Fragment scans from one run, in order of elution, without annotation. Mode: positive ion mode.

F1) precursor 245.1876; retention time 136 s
- 100.073/407
- 101.063/398
- 132.101/380
- 153.094/433
- 157.062/451
- 165.121/318
- 167.073/310
- 171.094/407
- 171.115/442
- 187.064/389
- 189.023/398
- 193.119/398
- 197.126/999
- 197.150/318
- 198.136/486
- 200.140/416
- 209.122/318
- 211.138/424
- 212.138/460
- 220.034/256
- 225.051/327
- 226.127/336
- 228.114/327
- 229.130/168
- 229.932/115
- 237.207/398
- 243.125/469

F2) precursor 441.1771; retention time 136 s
- 84.034/396
- 130.064/309
- 137.064/349
- 143.861/341
- 159.111/349
- 163.054/373
- 191.070/254
- 191.111/270
- 214.053/325
- 231.132/262
- 237.005/285
- 241.140/246
- 245.174/317
- 246.082/389
- 250.195/278
- 251.137/309
- 257.050/412
- 259.064/428
- 276.133/293
- 283.115/333
- 284.872/246
- 292.139/301
- 358.108/127
- 367.207/214
- 382.079/254
- 385.049/278
- 391.141/182
- 395.178/190
- 399.040/238
- 404.149/349
- 406.998/468
- 414.192/404
- 423.069/270
- 439.207/460
- 439.235/278
- 441.176/999

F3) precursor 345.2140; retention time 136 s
- 94.041/288
- 95.016/288
- 125.057/217
- 127.034/228
- 139.048/304
- 141.099/299
- 149.061/293
- 153.054/212
- 153.864/239
- 154.061/233
- 185.082/999
- 197.091/250
- 200.140/271
- 201.129/288
- 211.051/206
- 211.071/288
- 211.091/320
- 214.116/505
- 221.143/212
- 225.090/228
- 228.083/261
- 229.123/244
- 237.250/228
- 239.157/261
- 245.093/239
- 246.149/500
- 258.100/255
- 283.081/228
- 288.129/223
- 293.121/228
- 301.188/282
- 306.015/288
- 323.655/304
- 327.079/223
- 327.196/500
- 345.212/255

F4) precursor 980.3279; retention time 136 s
- 175.042/166
- 185.093/174
- 197.950/111
- 215.141/126
- 246.047/170
- 315.914/166
- 323.118/174
- 351.153/144
- 375.113/118
- 380.167/159
- 407.002/141
- 438.195/152
- 475.782/144
- 476.121/111
- 479.448/178
- 482.840/111
- 501.087/144
- 501.156/999
- 502.161/178
- 503.168/170
- 565.967/155
- 587.964/133
- 595.963/215
- 631.706/115
- 646.183/166
- 744.109/181
- 745.814/118
- 761.823/148
- 806.196/133
- 809.975/130
- 879.283/185
- 887.997/115
- 891.214/115
- 893.687/137
- 922.055/215
- 962.981/126

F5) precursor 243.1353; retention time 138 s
- 97.993/450
- 128.097/49
- 132.101/450
- 153.092/235
- 155.073/392
- 168.060/245
- 171.973/441
- 173.047/548
- 183.095/264
- 188.985/353
- 191.134/108
- 196.215/284
- 197.128/999
- 201.064/441
- 204.858/450
- 207.031/500
- 207.097/401
- 207.134/196
- 223.064/382
- 224.061/401
- 225.153/362
- 227.131/539
- 241.112/441
- 241.146/509

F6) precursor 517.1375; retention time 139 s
- 136.071/213
- 148.056/133
- 191.069/255
- 197.116/250
- 209.083/154
- 227.086/218
- 231.092/191
- 242.926/255
- 267.123/266
- 267.270/271
- 283.158/202
- 293.791/181
- 311.059/181
- 314.215/170
- 318.136/175
- 321.142/202
- 327.082/202
- 348.160/112
- 352.096/271
- 359.016/213
- 383.168/361
- 385.161/234
- 386.995/244
- 387.967/133
- 408.839/229
- 419.197/191
- 437.795/213
- 438.707/170
- 450.207/207
- 455.276/186
- 457.993/112
- 461.731/207
- 501.224/138
- 514.161/197
- 515.104/202
- 517.131/999

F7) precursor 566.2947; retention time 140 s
- 96.039/518
- 159.116/481
- 160.992/444
- 167.075/394
- 175.121/555
- 186.884/469
- 198.087/456
- 219.064/876
- 221.101/555
- 231.105/530
- 240.248/629
- 249.044/703
- 250.806/370
- 260.147/629
- 273.003/542
- 281.132/518
- 337.088/407
- 348.298/333
- 371.034/247
- 375.043/518
- 386.158/740
- 401.154/308
- 403.220/444
- 404.217/234
- 417.203/419
- 421.147/518
- 479.718/999
- 480.272/345
- 502.147/358
- 522.761/506
- 523.112/333
- 525.503/481
- 534.111/654
- 536.136/518
- 563.120/456
- 563.153/444

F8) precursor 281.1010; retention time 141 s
- 129.103/629
- 133.084/925
- 153.025/796
- 163.155/685
- 168.034/685
- 169.114/296
- 175.121/481
- 177.004/685
- 183.060/888
- 183.148/814
- 185.076/814
- 188.971/333
- 195.936/740
- 216.123/907
- 217.186/740
- 219.055/721
- 219.111/777
- 221.077/721
- 223.993/610
- 228.122/981
- 235.100/869
- 245.221/610
- 252.197/944
- 258.164/592
- 260.170/610
- 262.960/999
- 263.102/907
- 264.094/666
- 265.162/685
- 274.189/574
- 275.303/370
- 279.110/814
- 279.164/444

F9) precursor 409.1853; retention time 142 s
- 136.062/191
- 142.058/167
- 147.119/239
- 158.998/225
- 181.081/201
- 209.011/134
- 267.055/210
- 301.022/205
- 303.021/215
- 321.160/172
- 321.878/120
- 338.185/143
- 340.219/124
- 341.229/100
- 343.151/139
- 344.095/62
- 349.078/234
- 364.182/225
- 364.223/115
- 366.163/229
- 368.226/129
- 379.097/301
- 380.683/335
- 405.859/239
- 407.207/191
- 409.183/999

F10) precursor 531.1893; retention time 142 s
- 135.082/427
- 153.092/242
- 161.032/427
- 177.054/340
- 202.019/349
- 205.049/252
- 219.094/427
- 241.102/485
- 252.125/437
- 268.035/417
- 291.031/456
- 297.116/262
- 313.144/301
- 323.139/359
- 330.945/417
- 338.196/417
- 340.032/301
- 353.128/427
- 355.158/378
- 355.300/340
- 358.767/359
- 371.107/495
- 393.048/378
- 398.182/427
- 422.054/437
- 423.085/407
- 428.151/291
- 439.650/417
- 449.081/475
- 450.964/349
- 468.207/514
- 478.512/534
- 491.250/427
- 508.272/475
- 528.175/301
- 529.180/999

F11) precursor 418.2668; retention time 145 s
- 130.041/515
- 145.091/726
- 177.001/394
- 177.107/404
- 207.071/545
- 265.114/394
- 268.169/333
- 277.159/484
- 281.089/444
- 288.166/141
- 290.160/444
- 295.164/515
- 301.157/323
- 304.138/504
- 307.116/474
- 329.123/434
- 330.113/222
- 335.169/545
- 336.215/353
- 339.123/515
- 354.146/494
- 359.111/272
- 359.152/182
- 372.220/272
- 372.297/61
- 376.166/404
- 378.052/333
- 391.015/363
- 401.246/999
- 402.175/414
- 402.223/414

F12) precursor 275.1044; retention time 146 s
- 99.040/157
- 109.849/143
- 110.091/177
- 129.070/150
- 130.089/136
- 133.063/140
- 139.052/160
- 153.084/191
- 155.075/170
- 156.078/194
- 159.089/436
- 162.795/191
- 166.089/153
- 167.076/174
- 170.065/167
- 180.038/222
- 184.038/181
- 185.083/160
- 190.971/184
- 191.100/140
- 202.085/999
- 203.096/181
- 206.027/164
- 210.060/153
- 213.149/140
- 223.127/211
- 229.052/143
- 231.110/167
- 239.132/307
- 241.148/160
- 242.114/153
- 243.153/150
- 247.069/194
- 259.118/222
- 273.116/150
- 275.105/283

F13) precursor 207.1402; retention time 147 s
- 125.063/999
- 128.984/571
- 132.077/856
- 145.069/946
- 149.100/999
- 165.052/856
- 166.125/642
- 170.016/624
- 171.099/482
- 179.107/660
- 179.142/267
- 190.965/838

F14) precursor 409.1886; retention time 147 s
- 106.034/920
- 109.032/872
- 124.037/745
- 167.073/428
- 185.077/539
- 189.020/618
- 198.233/523
- 221.077/476
- 225.111/539
- 239.114/491
- 250.081/650
- 261.082/729
- 268.077/587
- 275.076/666
- 279.114/618
- 327.054/618
- 346.899/523
- 354.063/808
- 362.073/254
- 365.166/729
- 377.061/317
- 377.235/396
- 378.438/317
- 385.103/587
- 390.374/587
- 392.181/999
- 402.706/935
- 403.673/491
- 407.155/697
- 407.187/507
- 407.243/460

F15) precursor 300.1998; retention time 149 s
- 109.068/292
- 116.109/566
- 125.072/274
- 132.016/362
- 144.076/478
- 145.052/318
- 159.094/451
- 165.124/398
- 167.145/380
- 168.073/539
- 170.057/433
- 173.107/584
- 181.121/248
- 193.136/999
- 201.005/318
- 202.108/407
- 203.067/424
- 211.111/398
- 214.135/230
- 220.138/327
- 223.124/292
- 224.231/310
- 225.042/318
- 229.061/336
- 241.140/398
- 249.113/336
- 256.179/380
- 257.243/389
- 260.986/336
- 263.232/318
- 282.134/292
- 283.151/354
- 294.085/416

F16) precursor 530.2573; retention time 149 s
- 136.081/451
- 146.116/440
- 163.140/430
- 176.126/430
- 186.120/473
- 190.968/559
- 199.074/451
- 200.148/634
- 202.081/526
- 210.970/526
- 232.134/623
- 265.140/451
- 299.154/644
- 307.196/451
- 330.189/623
- 345.196/430
- 347.003/559
- 348.153/451
- 359.110/505
- 361.188/451
- 367.131/462
- 375.884/473
- 427.748/612
- 444.126/548
- 464.700/601
- 468.965/483
- 477.850/569
- 480.237/516
- 500.753/548
- 524.601/516
- 524.935/644
- 526.581/548
- 527.751/473
- 527.875/526
- 528.735/537
- 530.259/999

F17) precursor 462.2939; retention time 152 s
- 101.057/398
- 109.988/230
- 127.982/370
- 129.067/300
- 133.070/391
- 177.107/356
- 187.124/251
- 189.086/363
- 198.124/272
- 201.124/293
- 217.127/293
- 229.121/272
- 233.111/629
- 235.075/230
- 235.133/587
- 237.063/286
- 239.145/265
- 247.132/272
- 265.143/999
- 266.153/391
- 267.150/293
- 269.869/293
- 283.158/433
- 303.098/224
- 323.218/265
- 328.095/349
- 328.961/259
- 381.091/238
- 382.172/272
- 393.198/300
- 432.122/300
- 445.263/719
- 446.277/238
- 447.261/342
- 447.404/300
- 460.711/328

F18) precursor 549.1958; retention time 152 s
- 110.074/422
- 112.085/422
- 123.044/402
- 131.078/381
- 157.944/391
- 207.120/474
- 225.075/381
- 225.117/299
- 278.111/598
- 282.111/525
- 311.059/371
- 321.246/566
- 339.068/443
- 343.111/330
- 344.096/474
- 346.114/391
- 348.127/371
- 397.992/309
- 401.158/319
- 402.115/330
- 403.709/453
- 406.048/433
- 425.697/587
- 451.162/556
- 468.250/536
- 486.481/360
- 503.134/371
- 510.499/525
- 513.156/340
- 527.482/433
- 529.847/639
- 533.224/360
- 534.259/360
- 545.946/639
- 547.336/453
- 549.192/999

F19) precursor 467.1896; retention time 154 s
- 98.985/93
- 130.062/108
- 138.965/121
- 157.007/89
- 161.095/125
- 167.075/98
- 207.002/103
- 245.227/54
- 253.162/57
- 270.173/59
- 276.044/86
- 283.151/96
- 284.154/111
- 301.147/101
- 319.113/96
- 322.049/59
- 332.141/81
- 350.090/84
- 397.091/42
- 400.023/42
- 407.014/34
- 421.069/74
- 423.200/74
- 437.138/98
- 438.674/116
- 450.680/160
- 458.300/96
- 463.230/125
- 464.185/93
- 467.188/999

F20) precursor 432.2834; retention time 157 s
- 116.073/94
- 130.068/106
- 133.094/124
- 134.092/87
- 143.973/78
- 147.046/85
- 177.118/85
- 187.075/85
- 208.103/103
- 211.137/115
- 220.132/122
- 249.116/106
- 261.111/78
- 272.117/99
- 283.178/78
- 313.993/85
- 330.167/80
- 331.938/103
- 338.068/131
- 359.137/124
- 361.154/108
- 370.184/108
- 391.302/110
- 394.327/117
- 400.122/96
- 413.160/80
- 414.103/90
- 414.192/99
- 414.237/87
- 415.249/999
- 415.392/92
- 416.254/177
- 417.264/163
- 429.205/108
- 430.163/85
- 432.281/241

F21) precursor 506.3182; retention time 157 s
- 109.030/344
- 129.101/296
- 133.084/352
- 136.076/344
- 163.079/448
- 190.927/376
- 191.105/256
- 203.033/296
- 207.037/352
- 253.039/431
- 260.151/360
- 265.114/296
- 281.129/440
- 282.131/376
- 283.141/392
- 293.106/280
- 295.137/352
- 301.191/272
- 309.058/256
- 342.131/376
- 347.151/288
- 367.081/320
- 382.203/256
- 425.126/320
- 432.229/272
- 434.840/320
- 446.293/551
- 449.751/400
- 467.140/304
- 484.652/360
- 489.292/999
- 490.287/576
- 491.308/591
- 499.289/368
- 499.778/376
- 504.049/376

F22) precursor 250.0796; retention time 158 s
- 107.049/705
- 109.062/823
- 110.980/529
- 120.080/960
- 141.051/784
- 143.101/646
- 145.040/862
- 162.031/823
- 169.085/803
- 174.958/98
- 175.111/588
- 176.039/803
- 191.104/686
- 200.997/744
- 201.053/784
- 206.090/784
- 209.945/646
- 213.120/999
- 214.144/627
- 219.064/744
- 230.905/627
- 231.122/764
- 234.082/784
- 235.133/705
- 248.150/588
- 250.079/803

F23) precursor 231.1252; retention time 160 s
- 105.032/723
- 113.964/568
- 118.062/672
- 129.054/431
- 131.087/792
- 153.015/740
- 155.959/809
- 157.085/775
- 162.970/740
- 166.025/999
- 168.114/827
- 169.026/379
- 174.992/448
- 175.095/723
- 177.025/603
- 190.968/465
- 191.028/775
- 192.967/792
- 195.110/517
- 196.870/86
- 202.093/964
- 207.008/534
- 213.111/568
- 215.135/895
- 222.984/758

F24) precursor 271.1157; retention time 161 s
- 115.037/386
- 152.067/355
- 159.081/227
- 169.018/313
- 181.027/276
- 183.097/405
- 183.205/104
- 187.031/257
- 199.114/215
- 201.028/423
- 210.115/227
- 210.147/276
- 225.222/270
- 229.220/178
- 237.106/110
- 237.142/245
- 238.143/270
- 250.078/386
- 255.120/264
- 269.173/178
- 271.117/999

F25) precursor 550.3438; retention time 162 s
- 133.093/236
- 201.124/176
- 202.996/214
- 217.022/313
- 218.070/209
- 223.142/241
- 226.080/230
- 229.148/258
- 239.249/291
- 275.707/214
- 293.147/203
- 309.130/340
- 310.137/203
- 320.152/280
- 325.160/252
- 327.209/209
- 330.131/192
- 333.121/241
- 338.141/230
- 339.148/258
- 339.207/214
- 353.293/198
- 369.216/187
- 383.025/252
- 389.074/225
- 396.080/220
- 440.665/335
- 489.145/285
- 497.015/296
- 522.411/187
- 527.020/225
- 532.305/329
- 533.316/999
- 534.314/450
- 535.271/230
- 550.337/483

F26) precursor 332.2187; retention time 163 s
- 115.050/254
- 121.063/296
- 132.067/272
- 132.105/301
- 136.074/396
- 158.996/467
- 170.995/260
- 173.131/999
- 179.040/260
- 182.086/254
- 184.949/260
- 189.089/307
- 191.006/360
- 201.121/757
- 205.060/266
- 213.076/266
- 218.076/278
- 219.126/266
- 229.121/260
- 260.083/260
- 264.123/313
- 265.120/431
- 277.131/355
- 277.176/248
- 278.131/278
- 279.154/254
- 281.116/290
- 287.127/266
- 290.078/272
- 294.208/266
- 295.191/290
- 303.080/284
- 311.096/325
- 320.102/272
- 320.237/260
- 329.103/360

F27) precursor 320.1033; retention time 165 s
- 121.098/455
- 123.068/500
- 130.064/500
- 140.044/366
- 159.096/488
- 160.135/655
- 181.091/377
- 200.114/377
- 205.094/999
- 220.971/366
- 233.020/577
- 244.090/455
- 249.114/966
- 250.950/644
- 255.043/555
- 268.058/455
- 268.997/400
- 272.169/477
- 275.053/377
- 275.779/444
- 277.109/444
- 278.004/422
- 282.094/422
- 282.151/444
- 283.151/455
- 285.164/466
- 287.974/433
- 297.116/433
- 301.153/433
- 303.097/621
- 303.163/444
- 305.166/400
- 307.046/522
- 317.090/400
- 318.182/433
- 318.226/500

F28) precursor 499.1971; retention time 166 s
- 125.061/131
- 151.035/109
- 153.008/104
- 159.001/106
- 171.024/101
- 175.034/109
- 177.110/109
- 191.108/124
- 192.078/111
- 204.007/129
- 237.093/111
- 243.085/114
- 244.144/106
- 265.114/101
- 265.143/104
- 275.261/137
- 287.042/101
- 292.027/131
- 298.817/124
- 313.085/223
- 337.081/111
- 364.166/119
- 379.198/137
- 392.094/162
- 437.516/109
- 443.175/104
- 447.197/147
- 454.915/134
- 455.136/134
- 458.262/137
- 467.256/147
- 482.237/131
- 488.176/109
- 497.210/121
- 497.290/159
- 499.197/999

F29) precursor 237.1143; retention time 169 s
- 109.102/524
- 130.066/437
- 131.085/387
- 132.060/475
- 134.117/674
- 137.048/487
- 140.058/500
- 143.082/575
- 151.038/649
- 152.062/674
- 170.073/562
- 174.997/637
- 181.090/687
- 193.138/624
- 201.149/375
- 202.093/350
- 203.033/524
- 215.059/450
- 219.103/649
- 220.974/437
- 237.111/999

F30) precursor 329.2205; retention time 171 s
- 95.979/560
- 137.067/609
- 155.110/621
- 171.118/536
- 175.119/451
- 177.094/512
- 183.140/451
- 203.087/560
- 207.083/451
- 209.115/634
- 222.180/463
- 224.061/792
- 229.067/597
- 231.162/500
- 249.072/731
- 250.056/573
- 252.074/658
- 253.093/500
- 253.121/500
- 267.117/548
- 267.152/463
- 267.218/634
- 268.276/683
- 275.199/683
- 277.709/439
- 278.177/451
- 285.107/524
- 295.137/768
- 301.167/585
- 309.152/524
- 311.128/999
- 312.229/524
- 313.919/475
- 327.083/573
- 327.111/536
- 327.216/683

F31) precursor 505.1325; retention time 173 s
- 110.978/100
- 117.952/132
- 121.100/108
- 139.089/108
- 181.049/100
- 191.114/105
- 195.166/124
- 213.186/100
- 227.089/129
- 228.134/95
- 230.207/113
- 249.022/90
- 249.138/95
- 259.125/92
- 267.140/100
- 269.138/113
- 293.058/100
- 303.163/111
- 317.168/105
- 329.141/113
- 332.130/129
- 349.670/105
- 355.222/97
- 359.790/132
- 415.859/134
- 417.110/103
- 432.879/92
- 447.197/95
- 450.491/97
- 464.095/92
- 471.183/150
- 495.073/100
- 495.795/100
- 502.134/97
- 503.527/163
- 505.130/999

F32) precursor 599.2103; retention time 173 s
- 120.082/200
- 167.088/315
- 172.048/273
- 175.071/231
- 181.049/226
- 191.028/289
- 205.043/447
- 206.096/231
- 219.097/242
- 221.987/247
- 233.038/279
- 234.082/242
- 237.011/205
- 239.083/247
- 254.148/284
- 260.080/221
- 263.093/273
- 267.120/279
- 281.082/210
- 313.084/216
- 324.066/279
- 369.029/363
- 374.061/221
- 387.172/226
- 408.248/205
- 417.159/405
- 435.161/479
- 491.198/231
- 509.111/247
- 521.116/226
- 524.775/237
- 527.175/263
- 551.077/252
- 572.215/258
- 597.105/305
- 599.212/999

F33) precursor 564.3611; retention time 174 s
- 133.086/169
- 161.060/180
- 170.021/188
- 173.107/184
- 181.051/173
- 181.121/169
- 187.091/180
- 199.066/180
- 205.049/173
- 221.139/330
- 224.032/184
- 235.097/199
- 249.016/203
- 265.169/180
- 283.165/327
- 291.127/214
- 293.154/203
- 323.135/312
- 371.238/173
- 372.113/188
- 387.153/173
- 428.432/188
- 448.276/192
- 459.012/192
- 460.045/180
- 473.125/173
- 505.126/233
- 506.130/180
- 517.122/192
- 522.971/203
- 533.294/195
- 547.333/999
- 548.330/383
- 562.285/263
- 562.654/225
- 564.359/924

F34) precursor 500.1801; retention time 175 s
- 107.094/103
- 110.074/127
- 133.102/120
- 137.096/249
- 140.044/113
- 140.990/134
- 151.038/141
- 153.057/190
- 162.049/124
- 165.127/110
- 167.923/131
- 179.137/103
- 181.051/999
- 190.993/115
- 191.140/108
- 199.064/101
- 202.110/120
- 205.985/113
- 209.151/345
- 210.161/101
- 224.121/124
- 225.016/110
- 231.081/131
- 233.075/110
- 247.091/115
- 263.035/108
- 294.177/115
- 295.199/141
- 325.095/171
- 343.103/474
- 412.186/120
- 419.149/108
- 423.487/141
- 443.172/101
- 491.075/103
- 496.492/145

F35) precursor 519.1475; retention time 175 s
- 103.051/185
- 120.082/185
- 123.042/203
- 130.064/199
- 142.046/212
- 170.127/253
- 176.005/280
- 181.050/199
- 207.788/203
- 209.118/199
- 214.960/185
- 219.079/208
- 223.124/221
- 241.094/190
- 249.060/194
- 253.121/217
- 268.081/271
- 271.976/235
- 277.763/203
- 279.154/185
- 296.116/185
- 343.094/249
- 377.116/199
- 391.090/199
- 392.469/172
- 440.127/172
- 442.476/258
- 471.456/199
- 484.889/289
- 489.488/194
- 494.299/240
- 503.299/384
- 516.253/176
- 517.285/185
- 517.321/235
- 519.144/999

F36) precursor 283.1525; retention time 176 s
- 97.068/371
- 97.097/100
- 98.973/357
- 99.044/414
- 110.972/285
- 123.039/371
- 141.052/342
- 147.042/414
- 153.156/307
- 159.199/328
- 171.079/243
- 181.050/999
- 185.139/414
- 200.999/485
- 206.127/278
- 207.103/271
- 219.014/314
- 220.980/235
- 221.117/257
- 225.102/278
- 233.157/314
- 239.167/407
- 247.244/335
- 255.117/314
- 265.163/271
- 265.237/278
- 265.984/442
- 267.140/293
- 281.153/314
- 281.189/250
- 283.148/521

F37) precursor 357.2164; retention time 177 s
- 105.993/452
- 137.062/401
- 156.101/299
- 159.068/335
- 160.054/314
- 161.055/321
- 165.091/284
- 168.073/299
- 179.854/321
- 181.054/335
- 213.829/365
- 216.126/335
- 217.125/335
- 227.174/474
- 233.069/292
- 237.115/292
- 243.063/401
- 245.184/365
- 250.156/722
- 250.226/335
- 251.153/357
- 278.084/321
- 282.091/284
- 285.114/292
- 297.130/343
- 311.094/328
- 312.081/379
- 313.066/284
- 314.103/372
- 323.168/292
- 324.163/299
- 327.695/438
- 337.198/306
- 355.173/693
- 355.206/539
- 357.214/999

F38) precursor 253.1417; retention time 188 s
- 123.126/87
- 136.162/118
- 146.945/111
- 169.122/166
- 178.921/142
- 181.078/154
- 191.083/182
- 193.119/201
- 195.099/162
- 195.126/245
- 198.224/115
- 207.097/115
- 211.134/150
- 235.045/83
- 235.130/162
- 251.026/107
- 251.164/225
- 253.143/999

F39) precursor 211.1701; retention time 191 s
- 109.068/629
- 125.097/833
- 127.076/925
- 141.092/833
- 145.854/684
- 152.084/962
- 154.096/703
- 167.068/574
- 170.112/888
- 183.146/703
- 192.959/980
- 193.163/999
- 194.158/814
- 195.124/796
- 209.118/759
- 209.158/703

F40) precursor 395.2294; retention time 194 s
- 85.094/341
- 111.007/234
- 133.087/492
- 144.078/249
- 152.974/234
- 166.089/297
- 188.104/453
- 191.979/219
- 193.092/263
- 199.128/366
- 210.116/302
- 221.134/253
- 221.140/283
- 232.125/609
- 232.147/292
- 239.068/219
- 243.157/346
- 246.167/283
- 254.151/224
- 275.096/268
- 280.933/278
- 298.171/229
- 306.130/244
- 333.199/370
- 339.039/258
- 347.686/229
- 359.092/229
- 373.227/249
- 374.224/239
- 379.199/249
- 384.233/989
- 384.736/400
- 385.242/468
- 392.729/219
- 393.246/448
- 395.228/999

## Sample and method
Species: Homo sapiens
MS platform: maXis
Run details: clinical group: healthy; extract: ethanol-water (1:1); material: skin swab; method: electrospray ionization (positive), C18 reverse phase, maXis Impact
Study: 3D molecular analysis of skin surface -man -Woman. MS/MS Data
